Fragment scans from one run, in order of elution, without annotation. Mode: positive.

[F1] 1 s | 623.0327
strong (>30%): 477.991 540.005 558.016 623.034
medium (5-30%): 289.945 329.960 331.951 351.958 353.956 393.969 413.976 415.971 455.986 457.984 475.993 478.984 541.008
weak (<5%): 291.940

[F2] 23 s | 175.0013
strong (>30%): 130.066 146.059
medium (5-30%): 96.075 97.057 103.055 112.113 121.014 125.068 128.044 128.104 129.050 130.029 133.051 140.104 145.995 147.061 148.054 166.031

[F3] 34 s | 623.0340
strong (>30%): 477.992 540.004 558.016 623.034
medium (5-30%): 125.989 289.943 291.940 331.953 333.949 351.958 393.965 413.969 415.966 455.982 457.995 475.992 478.980 541.014

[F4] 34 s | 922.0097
strong (>30%): 922.012
weak (<5%): 114.873 175.011 258.082 265.042 298.097 328.064 385.077 789.999 791.036

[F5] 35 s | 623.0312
strong (>30%): 477.990 540.005 558.021 623.032
medium (5-30%): 269.938 289.940 290.931 329.958 331.952 351.961 353.957 393.972 413.977 415.969 455.985 457.984 475.988 541.008

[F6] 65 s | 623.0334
strong (>30%): 477.988 540.005 558.015 623.033
medium (5-30%): 289.944 291.940 331.955 351.960 393.973 395.966 413.973 415.974 455.989 457.985 475.995 478.988 541.012
weak (<5%): 287.948

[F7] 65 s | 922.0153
strong (>30%): 922.016
weak (<5%): 349.894 562.015 655.638 663.117 677.971 789.966 806.136

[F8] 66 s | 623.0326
strong (>30%): 477.989 540.007 558.019 623.031
medium (5-30%): 287.945 289.943 331.950 351.962 353.953 373.967 393.970 395.969 413.976 415.975 455.987 457.983 475.993 541.011

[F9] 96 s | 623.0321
strong (>30%): 477.989 540.007 558.017 623.032
medium (5-30%): 287.947 289.944 329.958 331.954 351.960 393.969 395.966 413.974 415.972 455.987 457.983 475.993 541.015
weak (<5%): 291.939

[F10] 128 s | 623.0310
strong (>30%): 477.991 540.007 558.018 623.031
medium (5-30%): 287.947 289.943 331.952 351.959 393.970 413.976 415.971 455.986 457.983 475.994 541.008
weak (<5%): 125.992 373.967 395.972

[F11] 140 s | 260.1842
strong (>30%): 260.183
medium (5-30%): 104.072 111.112 120.049 128.092 128.106 131.084 158.062 181.122 184.109 195.133 201.052 203.071 216.982 224.169 242.144 242.179 258.198

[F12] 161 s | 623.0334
strong (>30%): 477.989 540.004 558.018 623.031
medium (5-30%): 289.944 331.955 333.951 346.257 351.960 393.971 395.964 413.977 415.972 455.986 457.978 475.990 478.991 541.009

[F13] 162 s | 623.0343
strong (>30%): 477.988 540.006 558.016 623.031
medium (5-30%): 290.926 291.938 331.955 333.949 346.257 351.961 393.969 413.980 415.971 455.990 457.980 475.994 541.009 559.025

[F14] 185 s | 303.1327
strong (>30%): 248.203 266.212 267.214 284.221
medium (5-30%): 109.064 114.091 187.097 222.226 233.115 238.216 241.105 249.194 257.131 261.125 266.161 285.220 286.230 301.205

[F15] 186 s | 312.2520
strong (>30%): 274.214 276.232 278.246 294.242 296.225 312.248
medium (5-30%): 107.083 119.086 120.082 121.101 135.110 145.101 147.118 202.153 277.231 278.191 296.167 310.236

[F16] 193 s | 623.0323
strong (>30%): 477.987 540.005 558.018 623.031
medium (5-30%): 248.981 289.944 330.264 331.955 351.956 393.972 413.975 415.973 455.986 475.994 478.990 541.006
weak (<5%): 373.968 395.961

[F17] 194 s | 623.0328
strong (>30%): 393.972 477.989 540.005 558.018 623.033
medium (5-30%): 125.993 269.937 287.949 289.940 331.955 351.959 373.962 413.974 415.971 455.987 457.992 475.990 541.009

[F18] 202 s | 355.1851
strong (>30%): 196.098
medium (5-30%): 126.092 136.076 138.053 152.072 180.064 194.079 197.095 198.073 212.086 304.191 318.239 319.244 322.253 336.247 338.263 340.256
weak (<5%): 181.069

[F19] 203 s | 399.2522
strong (>30%): 95.086 109.104 150.097 151.073 164.074 166.085 167.075 195.099 199.069 203.067 219.097 261.099 299.080 318.235 381.227 397.177 397.228 397.252

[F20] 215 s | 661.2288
strong (>30%): 267.102 295.097
medium (5-30%): 182.074 225.094 285.115 295.013 296.096 325.158 330.266 361.172 362.169 415.273
weak (<5%): 164.072 249.083 268.109 277.085 313.113 383.189

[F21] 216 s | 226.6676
strong (>30%): 182.085 195.092
medium (5-30%): 96.084 97.089 107.049 133.064 144.080 149.094 160.083 168.084 181.079 183.087 196.097 197.100 209.108 209.161 222.223 225.138

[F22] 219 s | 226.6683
strong (>30%): 160.076 182.081 195.094
medium (5-30%): 95.087 96.077 112.089 132.040 132.082 142.067 144.082 147.115 151.077 161.077 169.089 180.091 183.068 185.068 194.190

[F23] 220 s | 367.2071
strong (>30%): 194.081 367.205
medium (5-30%): 150.092 152.069 166.087 179.112 180.066 190.082 195.083 212.088 259.114 277.083 286.237 314.208 332.222 333.223 349.194 365.194

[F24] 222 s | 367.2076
strong (>30%): 152.071 194.082 367.207
medium (5-30%): 166.088 195.084 212.093 365.188
weak (<5%): 111.080 137.050 180.062 212.059 277.102 289.152 334.197 349.183 350.265 351.205 365.240

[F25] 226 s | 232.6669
strong (>30%): 182.082 195.093 225.047
medium (5-30%): 95.087 107.084 128.102 131.084 135.116 144.080 147.076 158.066 174.058 183.090 196.095 209.107 209.163 224.165 231.061

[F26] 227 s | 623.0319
strong (>30%): 300.252 477.988 540.005 558.013 623.030
medium (5-30%): 287.943 301.256 321.181 331.950 351.957 367.204 393.972 413.977 415.968 421.226 455.986 475.996 541.006

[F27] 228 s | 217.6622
strong (>30%): 182.084 195.092
medium (5-30%): 144.084 180.128 183.086 196.097 209.107
weak (<5%): 95.088 138.086 154.063 159.112 168.084 170.064 181.075 182.026 183.055 184.104 207.095

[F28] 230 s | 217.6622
strong (>30%): 144.080 182.084 195.092
medium (5-30%): 95.083 145.083 157.097 158.098 167.073 168.079 169.081 170.091 182.045 183.054 183.082 196.098 197.108 207.081 209.108

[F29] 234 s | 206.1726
strong (>30%): 144.081
medium (5-30%): 105.071 129.066 130.063 143.074 144.029 144.049 145.085 147.046 149.054 156.083 157.090 159.094 174.107 189.128 204.101
weak (<5%): 119.088 158.071

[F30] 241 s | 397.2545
strong (>30%): 397.253
medium (5-30%): 335.254 377.230 377.306 378.204 378.265 379.239 380.242 395.241
weak (<5%): 105.072 181.123 278.244 334.265 336.256 337.269 379.186 381.268 395.321

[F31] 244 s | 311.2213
strong (>30%): 296.257
medium (5-30%): 278.247

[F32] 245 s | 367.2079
strong (>30%): 367.207
medium (5-30%): 332.237 350.258 365.187 365.237
weak (<5%): 109.107 121.066 164.095 185.127 203.067 237.148 285.190 287.200 290.179 303.204 349.235 365.083 365.143

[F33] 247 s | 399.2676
strong (>30%): 335.254 337.268 397.253 399.270
medium (5-30%): 145.099 147.116 235.073 252.079 263.072 295.095 308.067 323.089 336.259 338.276 379.242 381.250 382.295 384.276

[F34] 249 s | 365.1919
strong (>30%): 365.190
medium (5-30%): 346.234 363.218
weak (<5%): 109.101 111.080 119.088 123.118 135.119 145.099 159.114 234.149 257.115 309.076 312.194 345.209 363.162 363.188 363.302

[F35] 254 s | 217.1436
strong (>30%): 95.090 109.100 110.089 114.092 132.083 138.131 152.146 166.156 180.178 181.080 182.086 194.191 199.111 208.207
medium (5-30%): 96.090 121.099 131.088 195.099

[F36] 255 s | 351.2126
strong (>30%): 351.210
medium (5-30%): 105.069 109.103 110.102 120.088 131.087 133.096 144.082 145.102 175.142 180.087 187.110 257.123 285.112 290.213 318.197 331.191 349.194

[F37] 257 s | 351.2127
strong (>30%): 105.070 107.051 109.063 123.052 159.115 161.141 171.118 189.106 192.103 215.146 222.115 248.081 249.104 263.105 286.187 316.188 333.128 349.191

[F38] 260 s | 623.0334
strong (>30%): 477.988 540.005 623.031
medium (5-30%): 289.943 309.256 331.951 337.251 351.963 355.261 371.968 393.970 413.974 415.975 448.302 455.986 475.992 541.006 558.016

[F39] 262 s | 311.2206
strong (>30%): 294.278
medium (5-30%): 95.086 107.088 121.106 185.072 213.066 280.266 292.260 295.284 296.258
weak (<5%): 109.105 133.099 135.116 145.103 219.056 275.202 278.247 279.116

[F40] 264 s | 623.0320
strong (>30%): 477.989 540.006 558.018 623.031
medium (5-30%): 289.944 290.927 331.955 351.956 393.972 395.965 413.979 415.969 455.983 457.983 475.992 541.009 621.373
weak (<5%): 478.990

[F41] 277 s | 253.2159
strong (>30%): 251.119
medium (5-30%): 110.097 121.104 137.131 144.084 167.080 168.083 182.101 207.099 222.108 222.226 223.226 236.089 237.099 238.110 239.092 249.100 250.116

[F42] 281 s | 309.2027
strong (>30%): 309.201
medium (5-30%): 99.082 105.069 107.084 111.082 119.087 131.087 133.101 135.114 137.096 137.126 145.101 151.042 161.099 175.107 220.205 222.217 280.269

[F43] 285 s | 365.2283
strong (>30%): 365.226
medium (5-30%): 105.070 107.086 137.056 145.103 147.085 147.110 167.072 187.126 222.225 225.076 303.193 305.203 323.194 348.221 350.184 350.308 363.216

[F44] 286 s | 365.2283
strong (>30%): 365.227
medium (5-30%): 105.069 138.093 173.092 178.053 203.099 222.074 249.105 250.250 335.092 346.162 346.270 347.229 347.263 348.222 363.113 363.155 363.212

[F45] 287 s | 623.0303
strong (>30%): 477.988 540.006 558.018 623.032
medium (5-30%): 287.946 289.944 291.942 311.951 331.953 351.962 393.967 413.972 415.969 455.983 457.982 475.991 541.011
weak (<5%): 361.317

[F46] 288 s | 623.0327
strong (>30%): 477.990 540.006 558.019 623.032
medium (5-30%): 289.939 331.950 351.958 361.313 393.971 413.978 415.973 455.985 457.980 475.988 478.990 541.004 589.499
weak (<5%): 291.939

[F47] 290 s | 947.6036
strong (>30%): 423.359 441.371 448.304
medium (5-30%): 141.018 203.180 217.195 219.174 221.189 309.257 355.261 373.271 406.356 424.364 430.292 442.374 449.307 464.282 470.288

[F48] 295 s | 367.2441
strong (>30%): 365.225 367.245
medium (5-30%): 192.098 275.177 321.180
weak (<5%): 145.103 159.045 159.115 179.111 194.115 207.107 219.116 220.124 265.112 276.174 277.192 323.197 348.222

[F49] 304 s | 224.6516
strong (>30%): 148.055 149.023 163.075 191.072 211.085 223.084
medium (5-30%): 109.100 121.098 135.085 148.990 150.026 167.057 169.080 182.086 183.053 185.071 192.074 195.095

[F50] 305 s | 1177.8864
strong (>30%): 357.277
medium (5-30%): 358.280 375.287 785.593 786.595
weak (<5%): 359.284 376.291

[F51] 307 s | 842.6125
strong (>30%): 414.298
medium (5-30%): 339.266 415.301 432.308 450.318
weak (<5%): 321.256 340.270 416.304 433.312 451.323

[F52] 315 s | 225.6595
strong (>30%): 183.056 185.071 211.087 217.156 223.086
medium (5-30%): 169.076 182.083 184.059 195.090 196.101 206.084 207.091 212.092 213.068 219.091 220.096 222.225 224.093

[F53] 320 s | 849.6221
strong (>30%): 177.165 373.271 441.333 459.347
medium (5-30%): 149.134 161.132 175.148 178.167 189.162 203.179 205.156 265.182 355.260 374.274 395.331 423.325 442.334 460.353

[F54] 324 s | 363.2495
strong (>30%): 363.245
medium (5-30%): 95.081 105.069 111.083 119.087 121.103 137.064 157.092 159.115 169.052 207.116 207.154 279.270 361.199 361.233
weak (<5%): 243.171 265.137 344.297

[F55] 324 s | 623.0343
strong (>30%): 477.988 540.007 558.015 623.033
medium (5-30%): 269.940 290.931 329.959 331.954 351.961 353.958 393.970 395.952 413.976 415.975 455.989 457.977 475.991 541.012

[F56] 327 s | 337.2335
strong (>30%): 335.221 337.234
medium (5-30%): 105.072 145.104 147.118 159.119 163.150 166.155 177.129 203.107 265.141 277.224 294.246 305.230
weak (<5%): 119.088 135.110 175.147 223.171

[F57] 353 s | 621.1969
strong (>30%): 477.990 482.099 540.006
medium (5-30%): 191.035 195.064 205.049 331.956 381.085 393.972 413.973 415.970 455.988 475.993 483.103 525.118 541.006 557.139 558.017

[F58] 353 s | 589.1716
strong (>30%): 133.101 135.121 189.165 277.087 499.325 587.346 587.388
medium (5-30%): 104.106 137.093 173.131 195.064 201.165 205.050 283.200 285.221 482.099 525.099 586.366

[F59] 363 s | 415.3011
strong (>30%): 415.300
medium (5-30%): 115.037 335.193
weak (<5%): 119.087 135.117 143.084 145.049 145.096 159.113 163.110 173.134 175.146 187.148 189.133 229.119 317.183 323.250 329.184

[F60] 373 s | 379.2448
strong (>30%): 135.115 379.243
medium (5-30%): 105.070 107.090 147.104 149.130 153.097 187.152 209.149 227.190 264.264 334.353 337.208 347.274 355.207 377.201 377.243 377.293

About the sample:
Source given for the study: animalia
Acquired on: maXis
Preparation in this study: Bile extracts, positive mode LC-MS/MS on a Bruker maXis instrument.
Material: feces
Method: positive mode LC-MS/MS, maXis
Project: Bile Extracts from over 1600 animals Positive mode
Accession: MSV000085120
